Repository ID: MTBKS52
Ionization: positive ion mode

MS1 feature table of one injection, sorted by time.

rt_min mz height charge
8.29 110.019 5.1e1 -
8.29 228.198 3.9e1 -
8.29 139.022 1.6e1 -
8.29 126.970 9.1e0 -
8.29 124.956 6.1e0 -
8.29 145.921 5.2e0 -
8.30 117.938 1.2e1 -
8.30 145.958 1.5e1 -
8.32 110.022 5.8e1 -
8.33 199.982 1.6e1 -
8.34 145.928 1.2e1 -
8.34 114.966 8.1e0 -
8.35 139.985 1.7e1 -
8.36 153.977 1.5e1 -
8.37 159.967 3.1e1 -
8.38 114.973 9.5e0 -
8.41 115.973 9.1e0 -
8.41 126.974 7.1e0 -
8.41 113.969 3.9e1 -
8.44 284.921 6.4e0 -
8.45 115.978 6.2e0 -
8.46 201.002 1.8e1 -
8.47 110.520 1.1e1 -
8.48 171.998 3.6e1 -
8.49 111.521 3.2e1 -
8.51 182.985 3.5e1 -
8.51 102.028 1.5e1 -
8.52 140.968 7.1e0 -
8.52 110.526 5.7e0 -
8.53 243.900 9.1e0 -
8.53 102.092 9.0e0 -
8.53 238.936 6.1e0 -
8.55 115.957 6.1e0 -
8.56 303.901 2.3e1 -
8.57 141.965 6.9e1 -
8.58 174.969 7.1e0 -
8.59 158.007 3.9e1 -
8.59 102.033 8.3e0 -
8.60 110.020 6.9e1 -
8.60 143.971 2.5e1 -
8.60 282.923 1.5e1 -
8.61 112.015 9.1e1 -
8.62 128.955 4.3e1 -
8.62 199.990 1.6e1 -
8.62 110.519 8.1e0 -
8.63 111.531 1.7e1 -
8.63 131.979 8.1e0 -
8.64 101.068 1.4e1 -
8.68 113.968 4.8e1 -
8.68 113.017 2.3e1 -
8.69 102.033 1.1e1 -
8.70 158.010 3.0e1 -
8.70 140.956 1.1e1 -
8.71 101.073 2.1e1 -
8.71 282.922 1.2e1 -
8.72 112.515 1.8e1 -
8.72 109.523 5.1e0 -
8.73 114.013 5.1e0 -
8.74 110.019 6.6e1 -
8.74 115.960 7.1e0 -
8.75 113.965 4.6e1 -
8.76 124.956 5.1e0 -
8.77 185.978 1.1e1 -
8.77 139.028 1.1e1 -
8.78 141.959 6.5e1 -
8.78 111.521 3.4e1 -
8.79 184.988 6.1e1 -
8.79 100.510 3.0e1 -
8.79 112.961 1.5e1 -
8.80 403.834 3.0e0 -
8.81 153.978 1.8e1 -
8.81 126.972 1.0e1 -
8.81 125.966 4.1e0 -
8.82 204.977 6.1e0 -
8.84 114.979 8.1e0 -
8.85 113.025 1.5e1 -
8.85 288.262 5.1e0 -
8.85 336.869 3.6e0 -
8.85 112.518 2.5e1 -
8.86 425.790 3.0e0 -
8.87 151.969 9.7e0 -
8.89 156.973 3.6e1 -
8.89 126.967 9.1e0 -
8.91 155.980 5.1e0 -
8.91 273.902 3.0e0 -
8.92 100.508 2.8e1 -
8.92 102.092 1.2e1 -
8.92 125.973 1.1e1 -
8.93 185.982 1.0e1 -
8.95 113.969 4.1e1 -
8.95 158.002 3.2e1 -
8.95 101.500 8.4e0 -
8.95 101.040 8.1e0 -
8.95 117.965 5.1e0 -
8.97 112.971 6.1e0 -
8.98 223.993 1.4e1 -
8.99 273.902 3.0e0 -
9.01 113.015 1.9e1 -
9.01 184.990 6.3e1 -
9.01 102.011 9.1e0 -
9.01 126.969 8.1e0 -
9.02 142.996 8.1e0 -
9.03 140.996 1.5e1 -
9.04 102.028 1.4e1 -
9.04 119.057 7.1e0 -
9.05 113.966 4.3e1 -
9.05 128.956 4.1e1 -
9.05 508.747 4.1e0 -
9.06 486.102 8.8e1 -
9.06 241.894 4.1e1 -
9.06 169.988 1.7e1 -
9.06 121.070 5.4e1 -
9.06 111.521 3.2e1 -
9.07 222.550 9.7e0 -
9.08 796.337 5.6e1 -
9.08 389.195 3.9e1 -
9.09 165.978 1.0e1 -
9.09 142.963 1.0e1 -
9.10 105.073 5.5e1 -
9.10 158.004 3.2e1 -
9.11 172.978 2.6e1 -
9.11 102.022 1.4e1 -
9.11 797.368 1.4e1 -
9.12 369.171 1.9e1 -
9.12 113.520 8.1e0 -
9.14 153.981 1.8e1 -
9.14 114.978 1.1e1 -
9.15 155.996 5.1e0 -
9.16 475.249 1.6e1 -
9.16 141.007 1.4e1 -
9.17 171.992 3.0e1 -
9.17 222.049 3.0e1 -
9.17 149.956 1.7e1 -
9.17 282.910 1.3e1 -
9.17 100.014 1.3e1 -
9.18 159.968 3.2e1 -
9.18 147.057 1.1e1 -
9.18 434.271 5.6e0 -
9.19 105.067 3.5e1 -
9.19 156.985 2.3e1 -
9.20 404.213 8.2e1 -
9.20 113.014 2.7e1 -
9.20 102.030 1.2e1 -
9.20 148.965 8.1e0 -
9.21 433.255 2.2e1 -
9.21 143.961 2.0e1 -
9.21 130.004 1.6e1 -
9.23 111.526 3.4e1 -
9.23 158.000 3.1e1 -
9.23 154.992 3.0e1 -
9.24 184.984 6.2e1 -
9.24 243.878 8.1e0 -
9.25 156.976 3.3e1 -
9.25 111.981 1.6e1 -
9.25 169.969 1.1e1 -
9.26 125.966 6.6e0 -
9.28 147.967 1.2e1 -
9.28 131.984 4.7e0 -
9.30 110.018 6.6e1 -
9.30 113.021 1.9e1 -
9.30 114.967 1.0e1 -
9.32 100.015 1.1e1 -
9.33 165.980 1.2e1 -
9.34 156.968 2.8e1 -
9.34 137.973 6.1e0 -
9.36 152.998 3.0e0 -
9.37 113.965 4.2e1 -
9.38 100.508 3.4e1 -
9.38 102.025 1.2e1 -
9.39 169.978 1.6e1 -
9.39 184.988 7.2e1 -
9.40 110.533 6.1e0 -
9.42 183.979 6.1e0 -
9.43 113.969 5.0e1 -
9.43 130.020 1.5e1 -
9.44 111.518 3.2e1 -
9.44 149.959 2.0e1 -
9.45 182.985 5.1e1 -
9.46 113.014 2.8e1 -
9.46 143.958 2.6e1 -
9.46 139.993 1.8e1 -
9.47 304.914 9.1e0 -
9.47 129.054 7.1e0 -
9.48 159.964 2.2e1 -
9.50 140.995 1.4e1 -
9.50 256.910 1.0e1 -
9.50 117.928 7.1e0 -
9.52 128.957 4.5e1 -
9.52 153.990 2.6e1 -
9.53 113.012 2.1e1 -
9.53 142.952 6.1e0 -
9.56 115.964 1.1e1 -
9.57 100.511 3.4e1 -
9.60 147.968 1.5e1 -
9.61 114.019 1.0e1 -
9.61 301.893 9.1e0 -
9.61 143.966 3.8e1 -
9.61 159.969 2.9e1 -
9.62 182.986 4.6e1 -
9.63 186.006 6.1e0 -
9.64 139.994 1.3e1 -
9.65 201.993 5.1e0 -
9.66 113.018 2.2e1 -
9.66 169.986 1.8e1 -
9.66 112.959 1.5e1 -
9.66 109.020 7.7e0 -
9.67 113.965 4.6e1 -
9.67 153.980 1.9e1 -
9.67 112.511 1.3e1 -
9.67 115.965 7.1e0 -
9.69 130.006 1.3e1 -
9.69 111.650 2.4e0 -
9.70 171.994 2.8e1 -
9.72 111.523 4.4e1 -
9.72 154.991 3.3e1 -
9.72 102.092 8.1e0 -
9.72 403.837 4.1e0 -
9.74 113.521 6.1e0 -
9.75 143.956 2.3e1 -
9.78 111.523 3.4e1 -
9.79 101.506 1.0e1 -
9.80 100.005 1.2e1 -
9.80 115.970 1.1e1 -
9.80 130.012 1.0e1 -
9.80 129.047 9.1e0 -
9.80 256.934 8.1e0 -
9.80 103.964 4.1e0 -
9.83 182.985 6.3e1 -
9.83 113.967 3.9e1 -
9.85 141.962 6.9e1 -
9.85 129.042 6.1e0 -
9.86 159.962 3.4e1 -
9.87 128.954 3.1e1 -
9.89 130.969 9.0e1 -
9.89 175.049 7.0e0 -
9.89 111.520 4.4e1 -
9.89 169.976 2.5e1 -
9.89 126.970 1.2e1 -
9.91 199.992 2.4e1 -
9.91 165.986 1.6e1 -
9.92 180.983 5.7e0 -
9.92 101.000 4.5e0 -
9.93 111.524 4.4e1 -
9.94 149.953 1.4e1 -
9.95 131.969 6.1e0 -
9.96 184.990 8.3e1 -
9.96 147.955 1.2e1 -
9.96 117.939 4.7e0 -
9.97 100.509 3.7e1 -
9.97 171.996 2.6e1 -
9.97 137.969 6.1e0 -
9.98 172.979 2.9e1 -
9.99 236.935 1.5e1 -
9.99 275.890 1.2e1 -
9.99 100.016 9.7e0 -
10.00 101.038 3.0e0 -
10.01 156.964 2.5e1 -
10.01 129.055 6.1e0 -
10.01 413.267 6.0e0 -
10.02 185.989 1.5e1 -
10.03 141.964 8.5e1 -
10.05 157.999 2.2e1 -
10.05 165.975 1.0e1 -
10.05 301.875 1.0e1 -
10.05 114.979 1.1e1 -
10.05 155.978 7.1e0 -
10.05 124.972 5.5e0 -
10.06 113.965 4.0e1 -
10.06 286.904 1.3e1 -
10.07 173.002 1.8e1 -
10.08 101.071 1.7e1 -
10.09 147.971 1.7e1 -
10.10 114.973 1.2e1 -
10.10 154.989 2.5e1 -
10.11 111.520 4.0e1 -
10.11 100.016 1.3e1 -
10.11 115.973 1.1e1 -
10.12 113.019 2.3e1 -
10.12 148.967 8.1e0 -
10.12 145.923 7.2e0 -
10.14 147.967 1.4e1 -
10.14 130.005 1.0e1 -
10.15 110.020 8.4e1 -
10.16 143.959 3.1e1 -
10.16 144.983 1.4e1 -
10.19 172.974 2.3e1 -
10.22 184.986 8.2e1 -
10.22 112.521 2.9e1 -
10.23 113.967 3.8e1 -
10.23 243.881 1.2e1 -
10.23 139.025 9.5e0 -
10.24 112.953 9.8e0 -
10.25 124.958 7.1e0 -
10.27 113.020 2.4e1 -
10.27 154.996 2.8e1 -
10.28 141.963 7.6e1 -
10.28 102.105 3.0e0 -
10.29 100.510 4.8e1 -
10.30 111.523 4.4e1 -
10.30 156.968 2.5e1 -
10.30 149.961 2.1e1 -
10.32 130.014 1.5e1 -
10.32 130.970 8.9e1 1
10.32 337.239 4.8e1 -
10.32 146.978 6.1e0 -
10.33 100.016 1.3e1 -
10.34 142.984 1.3e1 -
10.37 114.974 7.1e0 -
10.38 236.940 1.8e1 -
10.38 135.112 5.1e0 -
10.38 147.961 1.7e1 -
10.39 174.972 5.5e0 -
10.40 154.979 1.7e1 -
10.40 115.958 8.2e0 -
10.40 102.011 7.1e0 -
10.40 114.079 3.0e0 -
10.42 112.517 3.2e1 -
10.42 171.990 2.5e1 -
10.42 199.999 1.3e1 -
10.43 278.878 8.7e0 -
10.43 101.066 1.4e1 -
10.43 109.023 1.0e1 -
10.44 117.941 8.1e0 -
10.44 249.029 4.1e0 -
10.45 102.030 1.1e1 -
10.46 254.916 8.1e0 -
10.47 274.863 1.1e1 -
10.48 420.781 8.1e0 -
10.49 165.977 1.4e1 -
10.49 130.032 6.1e0 -
10.50 101.003 8.1e0 -
10.50 174.961 4.1e0 -
10.53 130.968 8.3e1 -
10.53 113.966 3.8e1 -
10.53 413.266 6.1e0 -
10.54 100.513 3.6e1 -
10.54 100.006 1.4e1 -
10.55 112.946 5.1e0 -
10.56 130.971 7.5e1 -
10.56 141.960 6.8e1 -
10.56 112.522 2.5e1 -
10.58 184.988 9.3e1 -
10.58 354.259 5.1e0 -
10.59 110.530 1.2e1 -
10.60 182.981 5.9e1 -
10.60 139.023 1.2e1 -
10.60 111.522 5.0e1 -
10.60 100.511 4.4e1 -
10.60 113.961 3.2e1 -
10.60 144.994 1.5e1 -
10.60 125.969 1.0e1 -
10.61 115.966 1.5e1 -
10.62 208.934 6.9e0 -
10.62 180.981 6.8e0 -
10.63 172.982 3.0e1 -
10.63 128.957 2.7e1 -
10.64 139.029 1.5e1 -
10.64 102.030 1.4e1 -
10.64 730.272 7.1e0 -
10.65 130.968 7.1e1 -
10.65 160.973 8.1e0 -
10.66 111.973 8.1e0 -
10.66 126.973 6.1e0 -
10.66 101.505 5.1e0 -
10.67 111.517 4.3e1 -
10.67 143.962 4.2e1 -
10.67 101.008 7.1e0 -
10.69 131.973 6.1e0 -
10.71 113.966 3.7e1 -
10.72 112.968 9.4e0 -
10.72 301.873 8.1e0 -
10.73 140.995 2.8e1 -
10.73 110.931 4.1e0 -
10.74 101.507 7.1e0 -
10.75 102.102 8.1e0 -
10.75 702.465 3.0e0 -
10.76 102.025 1.4e1 -
10.76 109.523 7.1e0 -
10.77 101.045 1.1e1 -
10.78 187.956 1.3e1 -
10.78 117.952 5.3e0 -
10.79 159.963 2.1e1 -
10.79 148.970 6.1e0 -
10.80 147.965 1.7e1 -
10.81 146.977 1.0e1 -
10.82 112.522 3.0e1 -
10.82 258.886 2.6e1 -
10.82 195.990 1.0e1 -
10.82 131.958 7.1e0 -
10.82 101.012 7.1e0 -
10.84 130.969 6.5e1 -
10.84 236.171 4.1e0 -
10.85 110.521 1.2e1 -
10.86 112.518 2.5e1 -
10.86 114.968 1.0e1 -
10.87 101.072 2.6e1 -
10.87 188.999 5.1e0 -
10.88 113.966 3.8e1 -
10.89 139.989 3.0e1 -
10.90 172.982 3.1e1 -
